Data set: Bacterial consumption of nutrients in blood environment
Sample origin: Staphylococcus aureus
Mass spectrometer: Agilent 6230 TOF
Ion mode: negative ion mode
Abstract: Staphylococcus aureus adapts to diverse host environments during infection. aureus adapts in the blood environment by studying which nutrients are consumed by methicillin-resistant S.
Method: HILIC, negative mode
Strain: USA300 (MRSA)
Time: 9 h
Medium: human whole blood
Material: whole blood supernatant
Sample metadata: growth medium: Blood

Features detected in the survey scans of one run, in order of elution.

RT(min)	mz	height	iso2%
4.09	874.491	1.2e4	-
4.09	369.111	7.5e3	-
4.09	953.510	7.2e3	-
4.09	397.140	6.6e3	-
4.11	962.527	1.6e4	-
4.11	634.328	1.3e4	-
4.11	176.041	1.3e4	-
4.11	224.046	1.2e4	-
4.11	810.562	7.3e3	-
4.11	90.120	7.2e3	-
4.11	189.000	6.9e3	-
4.11	1030.507	6.1e3	-
4.13	269.129	2.4e4	-
4.13	202.095	1.1e4	-
4.13	148.967	9.7e3	-
4.13	541.137	8.6e3	-
4.13	245.030	7.5e3	-
4.13	295.898	6.8e3	-
4.13	224.517	6.6e3	-
4.13	601.142	6.2e3	-
4.13	944.489	6.0e3	-
4.14	952.505	1.1e4	-
4.14	291.930	1.0e4	-
4.14	204.978	1.0e4	-
4.14	801.551	9.3e3	-
4.14	223.047	8.5e3	-
4.14	375.185	6.2e3	-
4.14	978.511	6.1e3	-
4.14	369.105	6.0e3	-
4.16	222.050	2.8e4	-
4.16	946.517	1.1e4	-
4.16	135.025	9.6e3	-
4.16	845.559	9.1e3	-
4.18	633.324	2.7e4	-
4.18	886.526	1.8e4	-
4.18	880.551	1.2e4	-
4.18	954.512	9.4e3	-
4.18	236.091	8.1e3	-
4.18	877.506	6.8e3	-
4.18	320.917	5.8e3	-
4.19	896.559	2.0e4	-
4.19	549.166	2.0e4	-
4.19	964.540	8.5e3	-
4.19	182.991	7.5e3	-
4.19	838.592	7.0e3	-
4.19	617.155	6.5e3	-
4.21	819.544	2.5e4	-
4.21	800.542	1.5e4	-
4.21	111.860	1.2e4	-
4.21	245.024	9.7e3	-
4.21	204.981	9.3e3	-
4.21	790.515	6.5e3	-
4.23	133.944	8.8e3	-
4.23	240.934	7.7e3	-
4.23	846.563	6.6e3	-
4.23	881.556	6.4e3	-
4.23	868.541	6.2e3	-
4.24	887.533	1.2e4	-
4.24	270.947	6.0e3	-
4.26	820.551	1.7e4	-
4.26	1022.499	1.1e4	-
4.26	248.036	7.4e3	-
4.26	362.944	6.8e3	-
4.26	225.057	6.5e3	-
4.26	774.529	6.3e3	-
4.28	922.544	1.0e4	-
4.28	174.976	8.3e3	-
4.28	101.967	6.4e3	-
4.29	278.902	1.2e4	-
4.29	939.534	1.1e4	-
4.29	912.518	9.2e3	-
4.31	173.044	6.7e3	-
4.31	242.094	6.3e3	-
4.33	860.517	2.5e4	51
4.33	216.023	1.1e4	-
4.33	918.526	8.8e3	-
4.33	996.484	7.5e3	-
4.34	854.570	2.9e4	-
4.34	348.168	1.8e4	-
4.34	351.061	7.8e3	-
4.34	358.191	6.7e3	-
4.36	938.530	2.1e4	-
4.36	928.506	1.5e4	-
4.36	955.519	6.4e3	-
4.36	825.547	6.2e3	-
4.38	202.103	1.1e4	-
4.38	293.922	9.9e3	-
4.38	350.163	6.8e3	-
4.38	277.905	6.7e3	-
4.38	776.542	6.0e3	-
4.39	190.069	1.3e4	-
4.39	990.518	6.4e3	-
4.41	351.056	6.6e3	-
4.41	289.136	5.9e3	-
4.43	229.996	2.9e4	-
4.43	132.012	2.9e4	-
4.43	231.990	1.7e4	-
4.44	283.004	1.7e4	-
4.44	217.023	1.2e4	-
4.44	358.197	9.4e3	-
